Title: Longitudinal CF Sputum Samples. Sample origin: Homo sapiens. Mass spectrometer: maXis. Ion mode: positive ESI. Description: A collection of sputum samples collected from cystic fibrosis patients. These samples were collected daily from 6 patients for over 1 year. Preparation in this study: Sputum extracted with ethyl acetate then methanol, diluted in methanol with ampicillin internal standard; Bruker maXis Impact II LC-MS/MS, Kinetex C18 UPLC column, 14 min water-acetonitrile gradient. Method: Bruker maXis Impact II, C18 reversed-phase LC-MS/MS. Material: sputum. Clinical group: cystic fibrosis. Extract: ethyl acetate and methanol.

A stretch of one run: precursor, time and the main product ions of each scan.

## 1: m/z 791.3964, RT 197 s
Big peaks, above 33% of base peak: 435.191 | Mid-size peaks, 8-33%: 173.093,233.099,251.103,286.174,357.213,436.198,506.228,791.395 | Small peaks, below 8%: 437.193

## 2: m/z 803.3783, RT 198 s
Big peaks, above 33% of base peak: 415.253,424.216,555.202,559.308,668.291,669.291,686.301,803.378 | Mid-size peaks, 8-33%: 573.216,687.301

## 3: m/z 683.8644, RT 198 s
Big peaks, above 33% of base peak: 683.865 | Mid-size peaks, 8-33%: 674.370 | Small peaks, below 8%: 229.161,240.130,301.153,567.803,674.848,675.858,681.345,682.307

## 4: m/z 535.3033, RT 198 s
Big peaks, above 33% of base peak: 129.105,535.307 | Mid-size peaks, 8-33%: 120.087,136.075,215.136,243.132,247.140,263.137,292.160,300.160

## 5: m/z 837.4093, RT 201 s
Big peaks, above 33% of base peak: 837.407 | Mid-size peaks, 8-33%: 306.139,386.200,441.170,498.206,555.270,573.285,794.407,820.377,821.402

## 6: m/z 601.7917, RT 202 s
Big peaks, above 33% of base peak: 203.104,599.340 | Mid-size peaks, 8-33%: 201.126,204.102,229.120,229.155,243.131,397.204,486.253,601.793

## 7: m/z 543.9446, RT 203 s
Big peaks, above 33% of base peak: 188.070,205.097,277.118,302.134,405.866,415.218 | Mid-size peaks, 8-33%: 173.092,201.123,215.134,406.210

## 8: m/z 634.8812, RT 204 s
Big peaks, above 33% of base peak: 634.878 | Mid-size peaks, 8-33%: 129.105,186.124,201.124,229.116,280.124,285.191,370.281,398.279,633.334

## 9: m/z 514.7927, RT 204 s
Big peaks, above 33% of base peak: 514.793 | Mid-size peaks, 8-33%: 110.075,201.123,215.140,243.134,286.178,458.252,458.754,506.280,507.278

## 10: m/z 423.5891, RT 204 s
Big peaks, above 33% of base peak: 86.101,129.104,186.125,267.182,283.140,285.191,398.276,413.249 | Mid-size peaks, 8-33%: 84.085,227.104

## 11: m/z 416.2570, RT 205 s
Big peaks, above 33% of base peak: 129.105,156.078,201.124,225.170,270.189,284.123,355.279,383.277 | Mid-size peaks, 8-33%: 110.076,183.148

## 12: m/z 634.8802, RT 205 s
Big peaks, above 33% of base peak: 634.881 | Mid-size peaks, 8-33%: 186.125,285.193,370.274,398.276 | Small peaks, below 8%: 215.138,369.252,371.279,502.218,633.325

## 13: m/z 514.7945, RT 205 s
Big peaks, above 33% of base peak: 514.792 | Mid-size peaks, 8-33%: 120.084,215.141,229.154,286.174,385.214,458.250,506.283,506.777 | Small peaks, below 8%: 243.134

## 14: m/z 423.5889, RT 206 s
Big peaks, above 33% of base peak: 129.105,186.125,267.184,283.138,285.191,398.277 | Mid-size peaks, 8-33%: 227.103,299.207,370.279,413.249

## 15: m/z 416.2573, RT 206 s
Big peaks, above 33% of base peak: 129.104,156.078,270.190,284.122,355.282,383.275 | Mid-size peaks, 8-33%: 200.140,225.172,300.155,384.282

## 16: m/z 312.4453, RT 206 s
Big peaks, above 33% of base peak: 110.074,120.084,129.105,156.078,157.111,183.151,187.073,225.170,242.196,270.193

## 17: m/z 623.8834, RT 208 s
Big peaks, above 33% of base peak: 156.079,622.027,623.881 | Mid-size peaks, 8-33%: 110.074,129.102,201.126,614.882,622.306 | Small peaks, below 8%: 605.870,621.342

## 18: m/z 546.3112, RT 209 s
Big peaks, above 33% of base peak: 136.078,145.100,173.093,201.125,215.138,302.133 | Mid-size peaks, 8-33%: 120.083,129.104,188.072,229.118

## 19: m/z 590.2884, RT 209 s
Big peaks, above 33% of base peak: 136.078,182.084,217.084,229.157,239.104,340.163,346.121,439.226,590.286 | Mid-size peaks, 8-33%: 458.224

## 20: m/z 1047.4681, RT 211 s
Big peaks, above 33% of base peak: 1047.466 | Mid-size peaks, 8-33%: 1044.438,1044.514 | Small peaks, below 8%: 318.175,373.146,518.267,708.421,777.263,1032.459,1045.511

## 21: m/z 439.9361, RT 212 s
Big peaks, above 33% of base peak: 215.139 | Mid-size peaks, 8-33%: 129.104,136.075,199.184,227.114,229.157,231.123,270.189,355.280,383.278

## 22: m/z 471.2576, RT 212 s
Big peaks, above 33% of base peak: 129.104,159.093,170.060,240.133 | Mid-size peaks, 8-33%: 130.069,132.082,190.069,260.196,285.085,400.110

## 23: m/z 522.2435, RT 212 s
Big peaks, above 33% of base peak: 120.084,127.090,143.119,175.091,203.085,260.104 | Mid-size peaks, 8-33%: 110.073,159.092,189.072,216.098

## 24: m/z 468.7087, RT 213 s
Big peaks, above 33% of base peak: 129.104,159.093,170.061,240.133 | Mid-size peaks, 8-33%: 130.067,132.083,190.068,260.197,400.114,460.194

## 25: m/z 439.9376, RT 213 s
Big peaks, above 33% of base peak: 215.138,383.273 | Mid-size peaks, 8-33%: 120.083,129.101,173.130,199.178,216.142,229.152,251.145,283.702

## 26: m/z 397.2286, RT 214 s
Big peaks, above 33% of base peak: 120.083,129.105 | Mid-size peaks, 8-33%: 110.076,136.080,202.127,213.125,229.159,235.115,320.134,361.202

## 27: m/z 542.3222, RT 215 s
Big peaks, above 33% of base peak: 120.083,249.124,267.133,277.118,378.167,436.246 | Mid-size peaks, 8-33%: 185.165,263.144,268.133,279.097

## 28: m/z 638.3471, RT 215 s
Big peaks, above 33% of base peak: 187.110,311.170,339.165 | Mid-size peaks, 8-33%: 129.105,136.078,201.120,213.158,265.117,340.168,636.376

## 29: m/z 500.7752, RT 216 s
Big peaks, above 33% of base peak: 159.094,173.130,215.138,486.255 | Mid-size peaks, 8-33%: 129.104,201.125,216.141,315.181,400.214,400.717

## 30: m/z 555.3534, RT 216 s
Big peaks, above 33% of base peak: 555.353 | Small peaks, below 8%: 129.104,130.090,147.112,218.149,258.145,284.125,295.163,297.162,496.356

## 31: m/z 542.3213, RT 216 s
Big peaks, above 33% of base peak: 249.123,267.133,277.118 | Mid-size peaks, 8-33%: 120.083,166.087,229.156,268.135,360.154,378.166,525.231

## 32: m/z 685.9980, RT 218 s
Big peaks, above 33% of base peak: 229.156,303.127,345.132,440.212,458.222,673.989,679.852,679.990,680.355,685.995

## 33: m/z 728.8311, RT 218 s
Big peaks, above 33% of base peak: 517.206,535.212,728.828 | Mid-size peaks, 8-33%: 386.166,492.221,499.193,698.280,719.819,720.326,726.343

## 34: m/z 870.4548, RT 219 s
Big peaks, above 33% of base peak: 398.166,497.234,628.328,739.361,870.456 | Mid-size peaks, 8-33%: 243.134,622.276,629.332,640.289,740.359

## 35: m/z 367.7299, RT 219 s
Big peaks, above 33% of base peak: 235.119 | Mid-size peaks, 8-33%: 86.102,110.075,120.084,157.137,207.125,209.107,304.175,306.155,350.179

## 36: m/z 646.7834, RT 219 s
Big peaks, above 33% of base peak: 229.155 | Mid-size peaks, 8-33%: 201.126,215.140,277.147,300.190,314.165,364.190,385.249,495.244,645.095

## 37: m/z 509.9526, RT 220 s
Big peaks, above 33% of base peak: 120.083,129.104,186.123,229.154,509.952 | Mid-size peaks, 8-33%: 86.099,226.117,230.077,386.175,504.281

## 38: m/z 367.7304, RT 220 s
Big peaks, above 33% of base peak: 235.119 | Mid-size peaks, 8-33%: 110.074,157.137,166.061,173.128,207.122,209.102,236.126,304.178,306.155

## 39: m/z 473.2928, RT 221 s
Big peaks, above 33% of base peak: 120.085,136.078,173.129,201.123,215.139,243.133,326.181,383.274 | Mid-size peaks, 8-33%: 231.117,231.168

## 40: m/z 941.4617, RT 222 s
Big peaks, above 33% of base peak: 741.344,941.463 | Mid-size peaks, 8-33%: 211.144,374.204,503.253,531.209,574.324,703.364,742.351,743.351

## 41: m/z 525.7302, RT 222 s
Big peaks, above 33% of base peak: 130.068,159.095,260.197,273.134 | Mid-size peaks, 8-33%: 129.104,132.104,240.135,256.107,301.126,508.701

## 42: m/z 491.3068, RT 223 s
Big peaks, above 33% of base peak: 120.082,136.075,201.125,218.089,228.135,263.139,264.144,284.122,468.363,486.252

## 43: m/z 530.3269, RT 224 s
Big peaks, above 33% of base peak: 120.083,129.108,136.077,201.126,249.101,417.245,530.326 | Mid-size peaks, 8-33%: 173.129,215.140,225.106

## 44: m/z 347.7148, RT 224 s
Big peaks, above 33% of base peak: 110.073,120.084,223.154,251.151,344.171 | Mid-size peaks, 8-33%: 86.102,136.077,178.138,250.166,302.157

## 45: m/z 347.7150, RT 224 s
Big peaks, above 33% of base peak: 110.074,178.134,223.155,251.150 | Mid-size peaks, 8-33%: 86.099,132.104,136.079,252.152,302.158,344.172

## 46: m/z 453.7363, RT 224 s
Big peaks, above 33% of base peak: 120.084,173.128,201.121,202.084,230.077,304.163,417.246,451.230,452.233 | Mid-size peaks, 8-33%: 129.104

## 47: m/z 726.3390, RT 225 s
Big peaks, above 33% of base peak: 726.338 | Mid-size peaks, 8-33%: 129.104,294.181 | Small peaks, below 8%: 226.124,244.128,373.168,423.214,698.380,723.311,724.375

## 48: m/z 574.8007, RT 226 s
Big peaks, above 33% of base peak: 502.769,503.270 | Mid-size peaks, 8-33%: 120.081,166.086,201.127,279.170,406.234,420.230,492.255,503.781

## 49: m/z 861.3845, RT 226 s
Big peaks, above 33% of base peak: 861.379 | Mid-size peaks, 8-33%: 445.222,600.300,675.299,698.690,726.341,857.958,858.482,859.427 | Small peaks, below 8%: 529.307

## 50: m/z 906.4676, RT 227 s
Big peaks, above 33% of base peak: 906.463 | Small peaks, below 8%: 185.168,246.133,471.253,531.269,677.411,750.339,902.515,903.521,904.430

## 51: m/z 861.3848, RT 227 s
Big peaks, above 33% of base peak: 861.380 | Mid-size peaks, 8-33%: 445.227,858.110,859.418 | Small peaks, below 8%: 371.280,731.441,777.750,857.117,857.481,859.471

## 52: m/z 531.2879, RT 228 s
Big peaks, above 33% of base peak: 187.145,215.142 | Mid-size peaks, 8-33%: 84.048,120.084,129.102,189.087,216.141,217.083,272.168,450.265

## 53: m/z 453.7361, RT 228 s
Big peaks, above 33% of base peak: 173.129,230.078 | Mid-size peaks, 8-33%: 120.083,185.058,201.124,202.082,254.162,288.203,417.242,451.228

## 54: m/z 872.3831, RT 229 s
Big peaks, above 33% of base peak: 872.385 | Mid-size peaks, 8-33%: 773.362,869.628,869.896 | Small peaks, below 8%: 457.272,844.372,868.471,868.885,870.374,870.478

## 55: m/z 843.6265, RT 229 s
Big peaks, above 33% of base peak: 843.624 | Small peaks, below 8%: 409.227,501.194,506.746,679.280,827.366,839.352,839.393,840.378,841.406

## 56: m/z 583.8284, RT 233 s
Big peaks, above 33% of base peak: 200.104,212.102,398.234,413.211,453.244,526.298 | Mid-size peaks, 8-33%: 189.122,325.188,525.292,527.303

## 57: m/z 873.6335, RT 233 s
Big peaks, above 33% of base peak: 871.882,872.130 | Mid-size peaks, 8-33%: 873.632 | Small peaks, below 8%: 844.119

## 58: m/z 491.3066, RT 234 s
Big peaks, above 33% of base peak: 203.139,263.139,284.122,383.273,468.366,486.253 | Mid-size peaks, 8-33%: 86.100,102.056,155.081,256.127

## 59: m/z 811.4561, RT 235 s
Big peaks, above 33% of base peak: 680.360,811.450 | Mid-size peaks, 8-33%: 155.082,229.151,252.133,294.183,323.215,351.204,549.272,567.277

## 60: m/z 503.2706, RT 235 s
Big peaks, above 33% of base peak: 201.123,214.120,230.075,329.145,397.207,417.243 | Mid-size peaks, 8-33%: 169.099,197.093,451.228,503.270
